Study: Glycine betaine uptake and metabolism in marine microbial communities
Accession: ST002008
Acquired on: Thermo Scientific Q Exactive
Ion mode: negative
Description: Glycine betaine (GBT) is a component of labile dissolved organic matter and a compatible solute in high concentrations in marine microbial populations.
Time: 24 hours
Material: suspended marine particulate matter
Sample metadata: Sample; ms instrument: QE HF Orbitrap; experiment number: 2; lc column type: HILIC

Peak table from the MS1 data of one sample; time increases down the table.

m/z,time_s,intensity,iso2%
61.0047,1290,2.6e5,-
184.0623,1290,2.4e5,-
228.0891,1290,2.3e5,-
164.0822,1290,1.8e5,-
117.0448,1290,1.4e5,-
213.0894,1290,1.2e5,-
130.0401,1291,6.8e5,-
82.0399,1291,6.6e5,-
150.0664,1291,6.4e5,-
159.0669,1291,6.2e5,-
157.0512,1291,6.1e5,-
189.0777,1291,4.7e5,-
162.0666,1291,4.5e5,-
147.0668,1291,4.2e5,-
138.0663,1291,4.1e5,-
177.0776,1291,3.8e5,-
202.0731,1291,3.2e5,-
144.0558,1291,3.2e5,-
216.0888,1291,3.0e5,-
201.0778,1291,2.7e5,-
190.0730,1291,2.3e5,-
161.0826,1291,1.9e5,-
156.0560,1291,1.4e5,-
204.0888,1291,1.2e5,-
111.0553,1292,5.6e5,-
173.0462,1292,5.5e5,-
205.0728,1292,4.4e5,-
199.0622,1292,1.6e5,-
165.0775,1292,1.5e5,-
